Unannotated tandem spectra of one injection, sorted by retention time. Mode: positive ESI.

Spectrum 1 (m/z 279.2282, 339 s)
Vs, > 50 %: [279.2264]
S, 15–50 %: [262.2154 / 261.2226 / 261.1920 / 259.2064 / 167.1358 / 165.1257 / 148.9881 / 123.1105 / 123.0525 / 97.1007]
M, 4–15 %: [277.1756 / 263.1898 / 151.1098]

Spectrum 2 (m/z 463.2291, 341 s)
Vs, > 50 %: [233.0779]
S, 15–50 %: [461.2278]
M, 4–15 %: [461.2806 / 405.1459 / 349.1695 / 331.0899 / 315.0986 / 261.0597 / 234.0888 / 218.1058 / 211.1311 / 163.0523 / 97.0936]
W, ≤ 4 %: [123.0356]

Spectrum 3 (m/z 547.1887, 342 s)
Vs, > 50 %: [337.1041]
S, 15–50 %: [545.3657 / 338.1111]
M, 4–15 %: [545.3125 / 339.1160 / 233.0734]
W, ≤ 4 %: [545.1924 / 545.1550 / 527.3290 / 339.0825 / 338.0615 / 337.9951 / 261.1117]

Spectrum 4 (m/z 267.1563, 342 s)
Vs, > 50 %: [251.1675 / 250.1381 / 205.2011 / 203.0899 / 197.0182 / 193.1290 / 167.0412 / 123.1162 / 111.1148 / 98.9811]
S, 15–50 %: [207.8367 / 206.8586 / 205.1052 / 79.0699]

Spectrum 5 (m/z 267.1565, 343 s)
Vs, > 50 %: [267.1555]
S, 15–50 %: [223.2082 / 221.0784 / 197.0124 / 155.0993]
M, 4–15 %: [265.2097 / 250.2163 / 249.1843 / 249.1097 / 231.1505 / 105.0317 / 95.0867]

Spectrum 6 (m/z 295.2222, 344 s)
Vs, > 50 %: [295.2184]
S, 15–50 %: [293.2153 / 279.2329 / 253.1382 / 199.0685 / 190.9631 / 177.1680 / 173.1517 / 173.1298 / 141.1143 / 135.1036 / 123.1163 / 101.0615 / 85.0653]

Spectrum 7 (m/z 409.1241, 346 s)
Vs, > 50 %: [409.1256]
M, 4–15 %: [407.1735 / 407.0808 / 393.3386 / 367.2512 / 359.1049 / 329.1523 / 197.0019 / 193.0559 / 167.0854 / 119.0483 / 105.0741]
W, ≤ 4 %: [407.2928 / 378.7173]

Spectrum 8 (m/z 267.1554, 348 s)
Vs, > 50 %: [267.1589]
S, 15–50 %: [251.2006]
M, 4–15 %: [251.1685 / 249.1875 / 249.1543 / 249.1262 / 216.0493 / 215.1815 / 211.0956 / 205.1952 / 193.1308 / 148.0502 / 98.9856 / 93.0733]

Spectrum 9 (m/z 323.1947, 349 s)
Vs, > 50 %: [323.1935 / 267.1344 / 211.0723 / 137.0001]
S, 15–50 %: [193.0619 / 155.0121]
M, 4–15 %: [268.1438 / 249.1263]
W, ≤ 4 %: [269.2043 / 210.9317 / 207.1412 / 194.0470 / 193.0255 / 154.9678]

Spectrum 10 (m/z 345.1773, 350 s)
Vs, > 50 %: [345.1761]
S, 15–50 %: [163.0734]
M, 4–15 %: [289.1127 / 233.0479 / 164.0807 / 105.0318]
W, ≤ 4 %: [326.3047 / 289.0438 / 267.2401 / 215.0232 / 163.0090 / 151.1148 / 137.0990 / 106.0363]

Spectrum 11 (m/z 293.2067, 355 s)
Vs, > 50 %: [293.2042]
M, 4–15 %: [249.0504 / 238.1090 / 183.1175 / 182.0434 / 179.1064 / 167.1165 / 163.0983 / 149.0659 / 141.1325 / 137.1010 / 133.0832 / 101.0547]
W, ≤ 4 %: [235.1852]

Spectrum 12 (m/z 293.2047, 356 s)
Vs, > 50 %: [249.1193 / 239.1165 / 235.1804 / 228.9927 / 165.1256 / 149.0292 / 133.0968]
S, 15–50 %: [194.8275 / 177.1254 / 109.1025]

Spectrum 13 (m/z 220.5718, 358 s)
Vs, > 50 %: [215.0233 / 105.0295]
S, 15–50 %: [201.9889 / 201.9492 / 197.0073 / 179.0098 / 160.9909 / 150.9364 / 109.0624 / 106.0431]

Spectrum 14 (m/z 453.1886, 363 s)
Vs, > 50 %: [453.1867]
M, 4–15 %: [343.2300 / 331.1552 / 311.0519 / 285.0038 / 283.1845 / 267.0543 / 149.0574 / 105.0331]
W, ≤ 4 %: [451.2558 / 363.0688 / 355.2635 / 173.1163 / 171.0583]

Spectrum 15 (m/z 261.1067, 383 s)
Vs, > 50 %: [261.1056]
W, ≤ 4 %: [254.8793 / 237.8854 / 223.0148 / 202.0941 / 149.1220]

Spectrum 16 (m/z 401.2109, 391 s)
Vs, > 50 %: [399.3052]
S, 15–50 %: [299.1478 / 271.0788 / 243.0876 / 215.0184 / 197.0061 / 187.0218 / 169.0121 / 163.0770]
M, 4–15 %: [401.2140 / 345.1566 / 289.0819 / 272.0887 / 225.0814]

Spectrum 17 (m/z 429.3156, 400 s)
Vs, > 50 %: [429.3150]
M, 4–15 %: [427.3622 / 412.2978 / 308.2355 / 211.1172 / 183.1740 / 175.1477 / 135.1139 / 87.0437]
W, ≤ 4 %: [393.3645 / 188.1126 / 175.1096 / 169.0968 / 114.0987]

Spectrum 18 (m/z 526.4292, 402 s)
Vs, > 50 %: [526.4225 / 509.4105]
S, 15–50 %: [510.4122 / 509.3546 / 271.2683 / 133.0794]
M, 4–15 %: [384.2383 / 327.1998 / 267.1628 / 227.2068 / 223.1482 / 219.2109 / 177.1138 / 103.0784]

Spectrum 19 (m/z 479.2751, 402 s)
Vs, > 50 %: [479.2750 / 219.0041]
S, 15–50 %: [423.2145 / 405.2030 / 349.1380 / 136.9997]
M, 4–15 %: [406.2072 / 350.1419 / 293.0771 / 275.0660 / 237.0136 / 220.0070 / 193.0618 / 191.0082]

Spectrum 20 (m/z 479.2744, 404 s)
Vs, > 50 %: [465.3821 / 349.1351 / 219.0083 / 136.9997]
S, 15–50 %: [477.3136 / 477.2789 / 465.3389 / 443.3305 / 405.2020 / 350.1414 / 293.0779 / 275.0671 / 238.0814 / 220.0058]

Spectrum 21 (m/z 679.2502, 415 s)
Vs, > 50 %: [365.1354 / 337.1024]
S, 15–50 %: [677.4863 / 677.4464 / 366.1389]
M, 4–15 %: [355.2864 / 338.1055]
W, ≤ 4 %: [367.1380 / 339.1126 / 336.9891]

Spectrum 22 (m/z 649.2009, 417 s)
Vs, > 50 %: [337.1017]
M, 4–15 %: [365.1387 / 338.1083 / 325.1908]
W, ≤ 4 %: [647.4512 / 647.4099 / 455.1552 / 339.1197 / 338.0452 / 315.1258 / 311.2526 / 149.0620]

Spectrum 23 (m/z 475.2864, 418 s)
Vs, > 50 %: [271.0811]
S, 15–50 %: [401.2213 / 299.1449 / 272.0784 / 215.0177 / 187.0213 / 169.0117]
M, 4–15 %: [327.1440 / 243.0826 / 216.0165 / 197.0111 / 188.0282 / 159.0295 / 141.0194]

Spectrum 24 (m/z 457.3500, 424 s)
Vs, > 50 %: [457.3504]
M, 4–15 %: [455.3518 / 439.3340 / 309.2581 / 297.1790 / 291.2321 / 281.2528 / 253.0825 / 252.0702 / 243.2202 / 233.0784 / 207.1811 / 203.1169 / 133.0240]

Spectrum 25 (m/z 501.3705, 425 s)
Vs, > 50 %: [501.3728]
M, 4–15 %: [261.1060]
W, ≤ 4 %: [499.2098 / 482.3655 / 446.3494 / 324.1156 / 318.2186 / 263.1680 / 213.1228 / 191.1692 / 189.1126 / 188.0929 / 175.1314 / 125.0860]

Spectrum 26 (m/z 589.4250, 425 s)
Vs, > 50 %: [589.4269]
M, 4–15 %: [537.2524 / 320.2395 / 235.1813]
W, ≤ 4 %: [587.3182 / 569.4081 / 429.3510 / 365.1272 / 352.1153 / 261.1122 / 253.1870 / 217.0596 / 193.0842 / 109.0647]

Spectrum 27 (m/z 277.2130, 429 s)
Vs, > 50 %: [277.2125]
M, 4–15 %: [260.0590 / 242.1429 / 95.0919]
W, ≤ 4 %: [275.1396 / 273.8070 / 224.1803 / 167.1458 / 135.1165]

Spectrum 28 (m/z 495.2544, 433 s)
Vs, > 50 %: [495.2540]
M, 4–15 %: [439.1891 / 383.1295]
W, ≤ 4 %: [493.3606 / 493.3057 / 492.3425 / 475.4103 / 440.1920 / 384.0827 / 327.0627 / 327.0278 / 283.1663 / 175.1395 / 101.0594]

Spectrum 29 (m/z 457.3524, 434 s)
Vs, > 50 %: [457.3493]
M, 4–15 %: [455.3150 / 441.2944 / 395.3492 / 395.3154 / 327.1446 / 327.1040 / 271.0795 / 271.0448 / 259.2033 / 215.0161 / 205.1873 / 197.0068 / 95.0499]

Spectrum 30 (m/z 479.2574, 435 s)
Vs, > 50 %: [479.2579]
M, 4–15 %: [477.3612 / 477.2461 / 461.3166 / 423.1851 / 418.3142 / 345.2583 / 322.2444 / 307.2601 / 306.2277 / 283.1665 / 239.1252 / 167.0711 / 145.0889]

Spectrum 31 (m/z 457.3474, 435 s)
Vs, > 50 %: [457.3491]
S, 15–50 %: [191.1781]
M, 4–15 %: [455.3576 / 396.3392 / 395.3296 / 384.1961 / 327.1372 / 271.0737 / 225.0588 / 215.0248 / 205.1536 / 203.1490 / 189.1627 / 179.0710]

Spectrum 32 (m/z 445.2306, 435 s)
Vs, > 50 %: [443.3399]
S, 15–50 %: [443.1543 / 427.3505 / 425.3348 / 411.3417 / 345.1257 / 343.1503 / 315.0960 / 287.0899 / 233.0729 / 225.1603 / 211.1214 / 179.0695 / 145.0843]

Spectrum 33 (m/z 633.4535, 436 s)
Vs, > 50 %: [633.4590 / 631.4278]
S, 15–50 %: [631.3401 / 630.3749 / 365.1437 / 178.1750 / 98.9829]
M, 4–15 %: [513.3655 / 423.2172 / 411.3729 / 383.1290 / 337.0895 / 181.1306 / 97.0953]

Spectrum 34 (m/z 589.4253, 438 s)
Vs, > 50 %: [589.4235]
S, 15–50 %: [587.2980]
M, 4–15 %: [587.2348 / 411.3741 / 411.3483 / 395.2088 / 369.2465 / 341.2091 / 293.1320 / 247.0506 / 227.0821 / 199.1428 / 190.1182 / 163.0909]

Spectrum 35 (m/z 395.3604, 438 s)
Vs, > 50 %: [395.3640]
S, 15–50 %: [337.1046 / 173.1263 / 162.1382]
M, 4–15 %: [378.2975 / 376.3000 / 247.2450 / 179.1781 / 145.1006 / 135.1218 / 125.1362 / 119.0699 / 113.0987 / 97.1004]

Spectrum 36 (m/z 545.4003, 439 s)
Vs, > 50 %: [545.4033 / 337.0999]
S, 15–50 %: [233.0768]
M, 4–15 %: [527.2908 / 466.3272 / 453.2385 / 377.1594 / 262.9395 / 247.0323 / 217.1201 / 177.1108 / 171.0643 / 115.0811 / 99.0785]

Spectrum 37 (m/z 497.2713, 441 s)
Vs, > 50 %: [497.2674 / 495.2576]
S, 15–50 %: [495.2073 / 441.2159 / 441.1976 / 365.1934 / 261.1035]
M, 4–15 %: [479.3705 / 423.3004 / 393.1713 / 295.2029 / 260.0852 / 178.1181 / 140.0681]

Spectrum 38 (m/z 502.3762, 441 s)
Vs, > 50 %: [283.2654 / 261.1167 / 241.0273 / 239.1440 / 203.9732 / 133.0961 / 123.0458 / 113.0485 / 97.0325]
S, 15–50 %: [376.2074 / 267.1708 / 233.0757 / 167.9818 / 95.0938]

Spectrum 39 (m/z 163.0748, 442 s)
Vs, > 50 %: [163.0764]
S, 15–50 %: [105.0295]

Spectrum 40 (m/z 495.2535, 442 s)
Vs, > 50 %: [495.2550]
S, 15–50 %: [493.3157 / 492.3457 / 277.2020 / 115.0792]
M, 4–15 %: [479.3573 / 393.1799 / 384.3197 / 366.1970 / 365.1996 / 295.2235 / 283.1778 / 241.1929 / 197.1112]

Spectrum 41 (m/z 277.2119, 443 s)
Vs, > 50 %: [277.2131]
S, 15–50 %: [243.1747 / 191.0765]
M, 4–15 %: [272.7216]
W, ≤ 4 %: [215.0372]

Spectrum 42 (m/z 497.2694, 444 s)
Vs, > 50 %: [497.2711]
S, 15–50 %: [441.1930]
M, 4–15 %: [442.2043 / 386.1616 / 385.1457 / 295.2184 / 261.1113]
W, ≤ 4 %: [495.2639 / 443.2070 / 441.1070 / 385.1070 / 296.2133 / 248.1763 / 233.0805]

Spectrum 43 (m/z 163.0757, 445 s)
Vs, > 50 %: [163.0741]
S, 15–50 %: [105.0354]

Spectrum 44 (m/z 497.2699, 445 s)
Vs, > 50 %: [497.2717]
S, 15–50 %: [495.2484]
M, 4–15 %: [495.3661 / 441.2021 / 441.1640 / 377.3152 / 295.2356 / 295.2064 / 278.2159 / 277.2118 / 269.1342 / 261.1082 / 245.1528 / 227.1315]

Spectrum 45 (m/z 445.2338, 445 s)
Vs, > 50 %: [445.2351 / 443.3299]
S, 15–50 %: [285.1818 / 233.0733]
M, 4–15 %: [429.3288 / 415.3472 / 408.3082 / 389.1589 / 358.2886 / 315.0979 / 299.1641 / 236.1354 / 161.0784 / 85.1046]

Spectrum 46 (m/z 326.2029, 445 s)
Vs, > 50 %: [326.2013]
M, 4–15 %: [311.2901 / 289.2968 / 269.1332 / 251.0833 / 198.8445 / 143.0893 / 140.1166 / 137.0978]
W, ≤ 4 %: [324.3031 / 312.8750 / 256.8736]

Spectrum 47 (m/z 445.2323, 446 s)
Vs, > 50 %: [445.2291 / 443.3377]
S, 15–50 %: [409.3445 / 401.3163 / 389.1684 / 355.2227 / 315.1118 / 239.1348 / 185.1390 / 184.1213 / 143.0712 / 132.0923]
M, 4–15 %: [428.8293 / 173.1356]

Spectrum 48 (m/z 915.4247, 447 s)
Vs, > 50 %: [601.3083]
S, 15–50 %: [602.3153 / 315.0943]
M, 4–15 %: [603.3071 / 545.2337 / 259.0306]
W, ≤ 4 %: [602.2245 / 602.1814 / 528.2222 / 527.2381 / 499.2378 / 471.1777 / 179.0662]

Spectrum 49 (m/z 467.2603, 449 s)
Vs, > 50 %: [467.2544]
M, 4–15 %: [465.3675 / 434.3828 / 411.1853 / 394.1827 / 368.3443 / 367.1972 / 365.2069 / 337.1263 / 337.0999 / 285.1806 / 258.2124 / 226.1423 / 155.0963]

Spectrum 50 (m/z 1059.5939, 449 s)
Vs, > 50 %: [601.3093]
S, 15–50 %: [602.3090]
M, 4–15 %: [603.3131 / 602.2459 / 545.2436 / 315.0970 / 259.0321]
W, ≤ 4 %: [603.2712 / 527.2424 / 499.2275 / 479.2668 / 471.1703 / 316.1004 / 179.0499]

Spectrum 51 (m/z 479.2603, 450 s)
Vs, > 50 %: [479.2601]
S, 15–50 %: [423.2014]
M, 4–15 %: [424.1921 / 423.1461 / 409.2861 / 367.1281]
W, ≤ 4 %: [477.3350 / 476.3605 / 379.2079 / 260.2019 / 207.1037 / 177.0894 / 163.1453 / 139.0865]

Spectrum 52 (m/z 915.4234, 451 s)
Vs, > 50 %: [601.3055]
S, 15–50 %: [602.3126 / 575.3022]
M, 4–15 %: [622.3156 / 601.1742 / 575.2711 / 545.2355 / 543.2814 / 528.2426 / 493.2724 / 471.1923 / 315.0970 / 309.2747 / 259.0368]

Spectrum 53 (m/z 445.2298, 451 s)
Vs, > 50 %: [445.2308]
S, 15–50 %: [443.3274 / 427.3630]
M, 4–15 %: [443.2803 / 425.3514 / 415.2367 / 401.3209 / 397.3118 / 390.1659 / 271.2350 / 217.2026 / 207.1888 / 145.0949 / 111.1105]

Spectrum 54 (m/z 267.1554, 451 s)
Vs, > 50 %: [267.1532]
S, 15–50 %: [98.9601]
M, 4–15 %: [265.2313 / 265.1237 / 250.1331 / 249.1858 / 249.1370 / 206.9969]

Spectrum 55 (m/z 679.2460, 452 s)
Vs, > 50 %: [365.1341 / 337.1051]
S, 15–50 %: [366.1346]
M, 4–15 %: [677.4496 / 676.4637 / 676.4321 / 676.3803 / 675.4346 / 367.1350 / 339.1125 / 338.1123]
W, ≤ 4 %: [677.3278 / 661.3219 / 325.1947]

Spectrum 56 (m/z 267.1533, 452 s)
Vs, > 50 %: [267.1544]
M, 4–15 %: [265.1306 / 249.1247]

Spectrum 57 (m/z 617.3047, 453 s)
Vs, > 50 %: [617.3041]
M, 4–15 %: [315.0932 / 269.1344 / 259.0282 / 179.0685]
W, ≤ 4 %: [615.3856 / 615.3049 / 561.2482 / 515.2309 / 443.1824 / 389.1642 / 337.0977 / 331.0983 / 275.0266]

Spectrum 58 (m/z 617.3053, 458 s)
Vs, > 50 %: [617.3008]
S, 15–50 %: [615.4144 / 615.3756 / 615.3126 / 487.1527 / 381.1522 / 316.0969 / 315.0940 / 269.1288]
M, 4–15 %: [545.2443 / 383.3463 / 247.1248 / 195.0584 / 175.1937]

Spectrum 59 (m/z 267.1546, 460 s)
Vs, > 50 %: [267.1567]
M, 4–15 %: [249.1297 / 165.1569 / 129.0980]

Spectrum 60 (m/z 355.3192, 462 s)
Vs, > 50 %: [353.2792 / 353.2503 / 337.3077 / 331.3012 / 313.2902 / 233.0600 / 207.2072 / 181.1901 / 161.1290 / 145.0986 / 137.0366 / 122.0998 / 111.1031 / 109.0949]

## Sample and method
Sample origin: Homo sapiens
Instrument: maXis
Study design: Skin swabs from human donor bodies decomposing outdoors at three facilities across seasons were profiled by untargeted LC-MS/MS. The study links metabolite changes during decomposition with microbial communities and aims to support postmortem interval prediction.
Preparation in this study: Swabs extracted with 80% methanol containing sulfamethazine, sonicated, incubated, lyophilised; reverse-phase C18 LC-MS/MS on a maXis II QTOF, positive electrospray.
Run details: method: reverse phase C18, positive ESI, maXis II; treatment: decomposition of donor body outdoors; extract: 80% methanol; material: skin swab; clinical group: deceased
Title: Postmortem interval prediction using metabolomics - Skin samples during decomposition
